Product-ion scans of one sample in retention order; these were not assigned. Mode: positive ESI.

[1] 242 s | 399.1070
**Low [0-10%]** 381.125 / 341.067 / 327.083 / 327.052 / 309.045 / 299.096 / 297.033 / 200.169
**Mid [10-30%]** 339.098
**High [30-100%]** 399.108

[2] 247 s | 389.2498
**Low [0-10%]** 356.089 / 331.215 / 267.998 / 228.044 / 177.062 / 163.114 / 101.061 / 73.047
**Mid [10-30%]** 371.164
**High [30-100%]** 389.255

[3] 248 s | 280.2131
**Low [0-10%]** 93.035 / 81.031 / 80.046 / 65.041 / 57.069
**Mid [10-30%]** 122.033 / 121.030
**High [30-100%]** 150.027 / 149.023 / 46.067

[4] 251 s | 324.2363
**Low [0-10%]** 141.071 / 115.074 / 67.057 / 59.052
**Mid [10-30%]** 200.006
**High [30-100%]** 149.022 / 46.067

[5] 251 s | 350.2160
**Low [0-10%]** 95.086
**Mid [10-30%]** 252.136
**High [30-100%]** 72.081 / 46.068

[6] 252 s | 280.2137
**Low [0-10%]** 94.035 / 93.036 / 90.059 / 89.062
**Mid [10-30%]** 121.027
**High [30-100%]** 150.027 / 149.023 / 46.069

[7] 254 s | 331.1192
**Low [0-10%]** 123.042
**Mid [10-30%]** 301.046 / 245.044 / 213.054 / 180.042 / 179.071 / 98.984
**High [30-100%]** 331.114 / 316.060 / 195.061

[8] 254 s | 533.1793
**Mid [10-30%]** 355.110 / 189.046 / 137.057
**High [30-100%]** 487.187 / 355.139 / 337.114 / 307.095 / 293.085 / 205.051 / 177.053

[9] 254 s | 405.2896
**Low [0-10%]** 327.250 / 313.228 / 285.209 / 174.133 / 174.115 / 173.099 / 159.089
**Mid [10-30%]** 285.197 / 187.123
**High [30-100%]** 405.285

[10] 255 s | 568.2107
**Mid [10-30%]** 465.141 / 311.126 / 307.100 / 184.088 / 126.024
**High [30-100%]** 568.206 / 524.242 / 524.214 / 339.120 / 185.096

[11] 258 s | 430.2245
**Low [0-10%]** 367.175 / 275.168 / 238.115 / 176.073 / 102.129
**Mid [10-30%]** 145.099
**High [30-100%]** 430.220 / 206.080

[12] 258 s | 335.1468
**Mid [10-30%]** 84.961 / 80.053
**High [30-100%]** 98.976

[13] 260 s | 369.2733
**Low [0-10%]** 351.132 / 289.182 / 242.060 / 241.086 / 151.112 / 109.068
**Mid [10-30%]** 257.081 / 205.048
**High [30-100%]** 313.069 / 231.062

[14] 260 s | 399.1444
**High [30-100%]** 381.131 / 331.089 / 331.072 / 321.113 / 307.097 / 289.078 / 279.099 / 261.091 / 246.073 / 137.061

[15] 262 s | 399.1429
**Mid [10-30%]** 351.095 / 349.107 / 239.030 / 137.058
**High [30-100%]** 381.132 / 331.084 / 321.114 / 299.056 / 289.082 / 261.088

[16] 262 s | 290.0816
**Low [0-10%]** 217.100 / 178.077
**Mid [10-30%]** 272.066 / 234.087 / 233.091 / 233.083 / 168.043 / 84.959
**High [30-100%]** 290.079 / 262.084

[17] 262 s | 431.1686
**Mid [10-30%]** 339.131 / 307.099 / 306.091 / 183.048
**High [30-100%]** 215.074 / 193.086 / 179.075 / 161.057 / 137.059 / 131.049

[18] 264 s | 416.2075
**Low [0-10%]** 399.230 / 46.074
**Mid [10-30%]** 203.084 / 185.057
**High [30-100%]** 371.147 / 353.137 / 325.144 / 203.067 / 161.063 / 46.067

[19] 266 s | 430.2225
**Mid [10-30%]** 80.050
**High [30-100%]** 307.106 / 201.073 / 60.083

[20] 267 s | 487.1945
**Mid [10-30%]** 469.349 / 395.154 / 223.117 / 221.117 / 203.104 / 179.069
**High [30-100%]** 393.140 / 377.134 / 233.090 / 175.040

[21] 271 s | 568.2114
**Low [0-10%]** 311.144 / 311.129 / 189.091 / 161.132
**Mid [10-30%]** 568.207 / 465.133 / 185.101 / 184.091
**High [30-100%]** 524.224 / 339.123

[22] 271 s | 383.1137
**Low [0-10%]** 337.105 / 335.054 / 309.074 / 297.091 / 294.051 / 283.105
**Mid [10-30%]** 335.093 / 311.092
**High [30-100%]** 383.118

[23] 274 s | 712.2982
**Mid [10-30%]** 395.092 / 385.126 / 277.083 / 247.055 / 191.067
**High [30-100%]** 413.122 / 381.092 / 349.064 / 325.101 / 321.082

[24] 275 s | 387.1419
**Mid [10-30%]** 327.121 / 315.085 / 279.061 / 213.084 / 137.056
**High [30-100%]** 387.136 / 369.136 / 369.124 / 313.069 / 298.050

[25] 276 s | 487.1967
**Low [0-10%]** 423.178 / 235.090 / 217.091
**Mid [10-30%]** 469.190 / 237.078 / 203.106 / 163.039 / 161.060
**High [30-100%]** 487.200 / 411.141

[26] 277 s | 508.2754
**Low [0-10%]** 93.066
**Mid [10-30%]** 293.135 / 210.099 / 181.058
**High [30-100%]** 273.139 / 217.084 / 119.085 / 46.069

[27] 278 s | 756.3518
**Low [0-10%]** 738.282 / 713.372 / 669.274 / 653.317 / 652.192 / 315.126
**Mid [10-30%]** 653.285 / 323.126
**High [30-100%]** 756.350 / 712.359

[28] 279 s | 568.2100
**Low [0-10%]** 340.130 / 223.149 / 213.156
**Mid [10-30%]** 465.143
**High [30-100%]** 568.206 / 524.223 / 339.120 / 311.129 / 185.099 / 184.093

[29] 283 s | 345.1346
**High [30-100%]** 314.117 / 299.084 / 298.074 / 281.081 / 221.087 / 191.049 / 173.082 / 163.042 / 161.057 / 111.043

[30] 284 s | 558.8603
**Low [0-10%]** 537.335 / 185.166 / 115.090 / 86.098 / 70.069
**Mid [10-30%]** 550.349 / 291.170 / 72.081
**High [30-100%]** 558.853 / 537.355

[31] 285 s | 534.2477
**Low [0-10%]** 534.256 / 155.079 / 155.068 / 113.059
**Mid [10-30%]** 517.213 / 471.321 / 217.109 / 111.044
**High [30-100%]** 517.231 / 173.082

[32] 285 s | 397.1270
**Mid [10-30%]** 283.067 / 273.062 / 191.080 / 151.038
**High [30-100%]** 379.221 / 379.109 / 327.089 / 315.098 / 273.085 / 243.031

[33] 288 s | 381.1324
**Mid [10-30%]** 363.120 / 350.104 / 342.194 / 305.121 / 305.108 / 291.101 / 261.100
**High [30-100%]** 381.133 / 349.102 / 305.078

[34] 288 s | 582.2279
**Low [0-10%]** 325.148
**Mid [10-30%]** 538.224 / 538.203 / 479.150 / 353.144 / 307.097 / 184.104
**High [30-100%]** 582.229 / 538.243 / 185.099

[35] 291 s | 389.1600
**Low [0-10%]** 353.131 / 303.087 / 151.045 / 131.092 / 111.048
**Mid [10-30%]** 321.090 / 153.063 / 123.045 / 69.073
**High [30-100%]** 183.067

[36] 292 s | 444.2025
**Low [0-10%]** 367.111 / 339.113 / 315.081 / 178.064
**Mid [10-30%]** 283.055
**High [30-100%]** 399.145 / 327.086

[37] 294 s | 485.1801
**Low [0-10%]** 231.065 / 217.052 / 161.059
**Mid [10-30%]** 485.182 / 427.116 / 233.094 / 201.092
**High [30-100%]** 467.276 / 409.125 / 233.078

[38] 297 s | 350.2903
**Low [0-10%]** 182.183 / 140.914 / 100.113 / 81.071 / 72.079 / 67.053 / 45.038
**Mid [10-30%]** 132.099
**High [30-100%]** 350.289 / 258.241

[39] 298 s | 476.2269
**Low [0-10%]** 162.067 / 151.045
**Mid [10-30%]** 321.110 / 147.044 / 137.058
**High [30-100%]** 441.187 / 339.129 / 307.097 / 215.067 / 179.070

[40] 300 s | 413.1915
**Low [0-10%]** 332.185
**Mid [10-30%]** 395.124 / 367.196 / 367.128 / 260.105 / 181.055 / 105.072
**High [30-100%]** 413.188 / 367.175

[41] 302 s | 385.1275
**Mid [10-30%]** 339.142 / 329.063 / 261.090 / 215.076
**High [30-100%]** 385.125 / 367.108 / 233.083 / 231.062 / 193.044 / 147.044

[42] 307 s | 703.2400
**Low [0-10%]** 359.098
**High [30-100%]** 493.144

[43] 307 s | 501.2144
**Mid [10-30%]** 465.298 / 458.205 / 441.123 / 393.128 / 235.092 / 212.047
**High [30-100%]** 501.220 / 425.159 / 409.128 / 245.081

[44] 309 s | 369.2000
**Mid [10-30%]** 301.072 / 283.058 / 195.074
**High [30-100%]** 333.166 / 313.077 / 313.058 / 285.075 / 281.049 / 259.063 / 225.082

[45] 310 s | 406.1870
**Mid [10-30%]** 353.266 / 284.076 / 231.097 / 207.035 / 187.150 / 179.074 / 80.051
**High [30-100%]** 389.164 / 251.130 / 207.068

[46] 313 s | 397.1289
**Mid [10-30%]** 351.155 / 341.131 / 339.085 / 337.120 / 326.074 / 323.094 / 191.068
**High [30-100%]** 397.129 / 369.131 / 341.143

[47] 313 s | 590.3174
**Mid [10-30%]** 545.365 / 346.229 / 251.149 / 223.153
**High [30-100%]** 590.320 / 477.320 / 392.232 / 364.237 / 178.135 / 110.071

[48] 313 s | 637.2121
**Low [0-10%]** 409.140 / 149.061
**Mid [10-30%]** 619.242 / 293.087 / 235.082 / 145.027
**High [30-100%]** 637.203 / 410.176 / 177.053

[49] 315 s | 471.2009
**Mid [10-30%]** 471.206 / 435.159 / 339.087 / 245.073 / 235.098
**High [30-100%]** 453.190 / 411.137 / 217.086 / 203.102 / 163.039

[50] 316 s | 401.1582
**Low [0-10%]** 383.175 / 205.083 / 201.110 / 165.056
**Mid [10-30%]** 353.110 / 327.097 / 137.058 / 111.044
**High [30-100%]** 401.164 / 383.146

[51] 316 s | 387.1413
**Mid [10-30%]** 325.110 / 297.108 / 269.047 / 179.037
**High [30-100%]** 355.122 / 271.068 / 243.069 / 231.065 / 199.038 / 105.072

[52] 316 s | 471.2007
**Mid [10-30%]** 411.139 / 245.084
**High [30-100%]** 471.195 / 453.206 / 453.188 / 435.191 / 351.126 / 221.120 / 217.083 / 203.107

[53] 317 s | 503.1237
**Low [0-10%]** 267.082
**Mid [10-30%]** 468.180 / 431.277 / 403.149 / 388.120 / 359.113 / 262.182 / 213.109
**High [30-100%]** 431.135 / 264.194

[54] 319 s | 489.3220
**Low [0-10%]** 95.053
**Mid [10-30%]** 471.336 / 173.137 / 161.136 / 81.073
**High [30-100%]** 472.202 / 471.305 / 119.084

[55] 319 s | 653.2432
**Mid [10-30%]** 156.072 / 91.059 / 87.046
**High [30-100%]** 432.194 / 346.161 / 283.060 / 242.107 / 155.069 / 101.063 / 69.035

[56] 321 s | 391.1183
**Low [0-10%]** 170.120 / 163.069 / 156.070 / 105.073 / 77.039
**Mid [10-30%]** 373.105 / 181.084
**High [30-100%]** 374.192 / 149.024 / 133.062

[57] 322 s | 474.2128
**Mid [10-30%]** 439.180 / 401.131 / 325.061 / 313.074 / 279.097 / 279.061 / 195.029 / 173.060
**High [30-100%]** 381.132 / 153.018

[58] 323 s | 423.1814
**Mid [10-30%]** 378.266 / 171.080 / 157.099
**High [30-100%]** 367.128 / 367.112 / 215.105 / 213.092 / 173.101 / 153.018 / 143.086

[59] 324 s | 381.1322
**Mid [10-30%]** 312.104 / 293.084 / 266.053
**High [30-100%]** 325.104 / 323.093 / 311.095 / 310.086 / 295.091 / 251.073 / 153.018

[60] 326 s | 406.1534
**Low [0-10%]** 245.039
**Mid [10-30%]** 286.093 / 185.012 / 166.037 / 144.023 / 124.990 / 122.067 / 121.063 / 106.073
**High [30-100%]** 105.069

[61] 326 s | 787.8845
**Low [0-10%]** 404.202 / 401.153 / 398.260 / 281.103 / 121.064
**Mid [10-30%]** 401.190 / 388.185 / 349.243 / 105.068
**High [30-100%]** 387.179

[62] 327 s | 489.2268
**Low [0-10%]** 489.227 / 369.170 / 129.054 / 121.064 / 103.055 / 83.050 / 79.054
**Mid [10-30%]** 249.112 / 119.049
**High [30-100%]** 105.071

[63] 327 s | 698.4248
**Low [0-10%]** 387.183 / 259.200 / 235.172 / 196.170 / 161.128
**Mid [10-30%]** 105.070
**High [30-100%]** 312.253 / 295.229 / 294.243 / 277.215

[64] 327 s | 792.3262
**Mid [10-30%]** 406.210 / 405.207 / 404.206 / 267.121 / 121.064 / 106.073
**High [30-100%]** 389.184 / 388.181 / 387.178 / 105.070

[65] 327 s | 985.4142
**Low [0-10%]** 497.160 / 226.072 / 166.038 / 155.073 / 105.071
**Mid [10-30%]** 346.124 / 286.095
**High [30-100%]** 599.736 / 599.232 / 406.155

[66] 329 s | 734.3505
**Low [0-10%]** 409.179 / 267.124 / 147.068
**Mid [10-30%]** 404.224 / 404.204 / 388.186 / 348.207 / 121.068 / 105.069
**High [30-100%]** 387.183

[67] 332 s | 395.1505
**Mid [10-30%]** 253.087 / 205.120
**High [30-100%]** 339.092 / 309.080 / 259.166 / 177.053 / 175.041 / 163.074 / 163.039 / 133.064

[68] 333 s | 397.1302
**Mid [10-30%]** 379.115 / 307.062 / 295.067 / 205.100 / 167.077
**High [30-100%]** 369.134 / 351.195 / 341.140 / 339.085 / 323.113

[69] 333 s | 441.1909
**Mid [10-30%]** 191.086 / 187.079
**High [30-100%]** 441.196 / 339.132 / 321.123 / 321.105 / 307.097 / 289.088 / 215.067 / 137.058

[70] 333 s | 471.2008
**Mid [10-30%]** 453.191 / 357.099 / 205.121 / 175.038
**High [30-100%]** 471.206 / 415.138 / 397.127 / 339.083 / 163.038 / 151.075

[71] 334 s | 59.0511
**Low [0-10%]** 59.049 / 53.004 / 44.025 / 42.016 / 42.011 / 41.040
**High [30-100%]** 43.021

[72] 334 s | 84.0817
**Low [0-10%]** 68.053 / 53.004
**Mid [10-30%]** 43.058 / 41.042
**High [30-100%]** 42.037

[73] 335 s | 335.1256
**Low [0-10%]** 335.267 / 335.210
**Mid [10-30%]** 335.229 / 335.149
**High [30-100%]** 335.125

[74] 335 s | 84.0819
**Low [0-10%]** 68.050 / 57.939
**Mid [10-30%]** 43.057 / 41.040
**High [30-100%]** 42.036

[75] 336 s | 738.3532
**Mid [10-30%]** 721.303 / 431.178 / 345.159 / 313.079 / 259.118 / 241.108 / 173.078
**High [30-100%]** 738.344 / 721.340 / 155.070

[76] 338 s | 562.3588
**Mid [10-30%]** 535.145 / 501.241 / 398.289 / 173.082
**High [30-100%]** 545.251 / 345.150 / 323.127 / 213.167 / 185.166 / 86.095

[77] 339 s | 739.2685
**High [30-100%]** 721.235 / 703.219 / 693.313 / 683.203 / 353.226 / 353.200 / 353.127 / 351.120 / 259.123 / 155.072

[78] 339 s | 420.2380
**Low [0-10%]** 173.104 / 147.072 / 137.061
**Mid [10-30%]** 283.122 / 147.079 / 133.064 / 129.053 / 73.067
**High [30-100%]** 265.106 / 119.049

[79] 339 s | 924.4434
**Low [0-10%]** 431.192 / 345.156 / 155.070
**Mid [10-30%]** 259.114
**High [30-100%]** 924.430

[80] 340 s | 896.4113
**Low [0-10%]** 345.158 / 259.118 / 69.035
**Mid [10-30%]** 879.371 / 517.235 / 431.189 / 327.147 / 241.109 / 155.069
**High [30-100%]** 896.403

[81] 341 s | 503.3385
**Low [0-10%]** 486.340 / 205.160 / 201.130 / 159.115 / 131.087
**Mid [10-30%]** 485.302 / 439.320 / 173.129
**High [30-100%]** 503.333 / 457.342

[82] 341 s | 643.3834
**Mid [10-30%]** 330.179 / 314.270 / 294.184
**High [30-100%]** 625.396 / 580.354 / 334.243 / 296.269 / 296.255 / 295.234 / 278.255

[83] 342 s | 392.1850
**Low [0-10%]** 81.055
**Mid [10-30%]** 150.025 / 149.028 / 147.078 / 87.045
**High [30-100%]** 80.051

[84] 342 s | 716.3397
**Low [0-10%]** 539.224 / 404.197 / 233.082 / 147.068 / 121.065 / 91.058
**Mid [10-30%]** 330.178 / 267.122 / 105.070
**High [30-100%]** 387.179

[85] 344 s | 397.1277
**Low [0-10%]** 295.063 / 132.997
**Mid [10-30%]** 367.088 / 341.039 / 333.170 / 283.025
**High [30-100%]** 351.199 / 341.063 / 326.043 / 311.018

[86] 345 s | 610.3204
**Mid [10-30%]** 441.183 / 339.120 / 307.096 / 281.051 / 267.001 / 233.084 / 193.084
**High [30-100%]** 355.070 / 317.138 / 274.275

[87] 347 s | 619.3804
**Low [0-10%]** 207.061 / 149.058
**Mid [10-30%]** 323.185 / 297.199 / 274.273 / 261.182 / 189.054 / 167.035
**High [30-100%]** 305.176 / 287.163

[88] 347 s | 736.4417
**Low [0-10%]** 736.444 / 719.273 / 463.210 / 463.184 / 352.221 / 275.289
**Mid [10-30%]** 463.165
**High [30-100%]** 274.275

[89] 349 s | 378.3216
**Low [0-10%]** 360.311 / 226.251 / 210.133 / 206.139 / 118.084 / 72.082 / 45.037
**Mid [10-30%]** 132.102
**High [30-100%]** 378.319 / 286.272

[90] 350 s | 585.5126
**Low [0-10%]** 275.276 / 272.272 / 272.256 / 230.250
**Mid [10-30%]** 273.253 / 254.245
**High [30-100%]** 274.273

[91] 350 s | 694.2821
**Low [0-10%]** 295.090 / 277.213 / 192.080 / 155.072
**Mid [10-30%]** 345.132 / 279.101
**High [30-100%]** 467.164 / 257.079

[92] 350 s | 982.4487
**Low [0-10%]** 689.340 / 603.262 / 517.224 / 431.199 / 413.192 / 327.142 / 259.113
**Mid [10-30%]** 345.155 / 155.069
**High [30-100%]** 982.452

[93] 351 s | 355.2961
**Mid [10-30%]** 327.124 / 299.094 / 293.217 / 292.232 / 284.075 / 165.056 / 159.041 / 123.043
**High [30-100%]** 299.056 / 247.208

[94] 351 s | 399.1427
**Mid [10-30%]** 297.076
**High [30-100%]** 399.146 / 371.151 / 367.115 / 343.090 / 331.084 / 315.086 / 281.067 / 225.048 / 197.063

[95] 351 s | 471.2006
**High [30-100%]** 397.126 / 357.095 / 343.078 / 205.121 / 177.053 / 163.042 / 151.073 / 149.057 / 147.039 / 121.064

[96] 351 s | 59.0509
**Low [0-10%]** 59.050 / 53.003 / 44.030 / 44.027 / 42.891
**Mid [10-30%]** 42.014 / 41.042
**High [30-100%]** 43.021

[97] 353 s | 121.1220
**Low [0-10%]** 77.036
**High [30-100%]** 65.039 / 43.056 / 41.041

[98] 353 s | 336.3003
**Low [0-10%]** 286.276 / 243.252 / 242.244 / 133.104 / 90.082 / 89.079 / 88.077
**Mid [10-30%]** 288.285 / 244.254
**High [30-100%]** 336.301

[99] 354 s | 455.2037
**Mid [10-30%]** 437.183
**High [30-100%]** 455.198 / 437.200 / 369.137 / 245.076 / 221.116 / 217.083 / 205.126 / 175.079 / 137.055

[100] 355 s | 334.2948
**Low [0-10%]** 316.285 / 166.106 / 162.111 / 104.070 / 86.059
**Mid [10-30%]** 286.273 / 132.101 / 88.076
**High [30-100%]** 334.293 / 242.246

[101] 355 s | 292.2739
**Low [0-10%]** 275.201 / 274.268 / 90.080 / 74.063
**Mid [10-30%]** 243.248 / 242.249 / 89.079 / 88.076
**High [30-100%]** 292.274 / 244.252

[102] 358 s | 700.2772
**Low [0-10%]** 415.217 / 341.122 / 290.259 / 119.087
**Mid [10-30%]** 683.251 / 415.202 / 334.301 / 299.124 / 145.028
**High [30-100%]** 177.054

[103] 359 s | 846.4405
**Low [0-10%]** 416.218 / 397.200 / 295.117 / 147.065 / 135.081
**Mid [10-30%]** 432.237 / 281.139 / 119.086
**High [30-100%]** 415.210

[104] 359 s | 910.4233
**Mid [10-30%]** 517.229 / 438.197 / 345.154 / 327.144 / 281.136 / 155.069 / 135.080
**High [30-100%]** 910.434 / 415.212 / 119.085

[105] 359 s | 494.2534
**Low [0-10%]** 494.257 / 397.201 / 281.136 / 135.081 / 133.066 / 107.086 / 69.035
**Mid [10-30%]** 415.210
**High [30-100%]** 119.086 / 80.051

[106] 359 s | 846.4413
**Low [0-10%]** 846.438 / 416.218 / 397.201 / 295.118 / 147.065
**Mid [10-30%]** 432.238 / 281.139 / 135.081 / 119.086
**High [30-100%]** 415.211

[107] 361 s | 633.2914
**Mid [10-30%]** 375.117 / 225.061 / 136.037
**High [30-100%]** 426.690 / 426.201 / 359.157 / 292.120 / 225.087 / 158.049 / 119.085

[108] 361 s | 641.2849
**Mid [10-30%]** 525.172 / 453.159 / 367.651 / 166.037
**High [30-100%]** 434.684 / 434.184 / 367.147 / 300.111 / 233.075 / 119.084

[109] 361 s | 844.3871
**Low [0-10%]** 415.169 / 413.151 / 397.200 / 295.117 / 281.138 / 135.080
**Mid [10-30%]** 432.237 / 119.085
**High [30-100%]** 415.211

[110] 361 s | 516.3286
**Low [0-10%]** 382.097 / 259.065 / 148.982 / 98.972
**Mid [10-30%]** 453.153 / 382.078 / 248.005 / 229.049 / 119.085
**High [30-100%]** 102.127

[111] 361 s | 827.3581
**Low [0-10%]** 434.182 / 135.079
**Mid [10-30%]** 455.166 / 437.193 / 395.363 / 357.094 / 281.143 / 119.086
**High [30-100%]** 415.212 / 413.159

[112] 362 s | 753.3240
**Mid [10-30%]** 735.248 / 437.193 / 338.278 / 338.140 / 283.061 / 281.135 / 135.080
**High [30-100%]** 415.209 / 339.126 / 119.085

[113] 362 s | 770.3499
**Low [0-10%]** 438.190 / 356.286 / 296.259 / 281.137 / 147.067
**Mid [10-30%]** 432.239 / 339.119 / 135.081 / 119.085
**High [30-100%]** 415.212

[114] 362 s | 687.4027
**Mid [10-30%]** 669.411 / 522.332 / 423.258 / 376.178 / 277.116 / 273.170 / 119.084 / 80.050
**High [30-100%]** 687.403 / 437.203

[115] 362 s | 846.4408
**Low [0-10%]** 416.217 / 397.204 / 295.120 / 281.139 / 147.065 / 135.081
**Mid [10-30%]** 432.239 / 119.086
**High [30-100%]** 415.211

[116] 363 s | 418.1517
**Mid [10-30%]** 391.053 / 281.050 / 121.095
**High [30-100%]** 327.086 / 297.046 / 284.076 / 283.065 / 163.042 / 120.089 / 119.087

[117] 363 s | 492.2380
**Mid [10-30%]** 159.079
**High [30-100%]** 492.234 / 325.148 / 265.123 / 221.098 / 163.075 / 145.063 / 133.065 / 119.087 / 107.051

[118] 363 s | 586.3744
**Low [0-10%]** 437.203 / 281.139 / 147.065 / 111.043 / 107.085 / 104.062 / 69.034
**Mid [10-30%]** 135.080
**High [30-100%]** 415.207 / 119.086

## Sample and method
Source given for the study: unidentified soil organisms
Mass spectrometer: TripleTOF 5600
Study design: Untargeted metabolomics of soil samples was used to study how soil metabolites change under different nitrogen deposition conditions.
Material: soil
Method: positive mode, TripleTOF 5600
Project: Nitrogen deposition soil samples
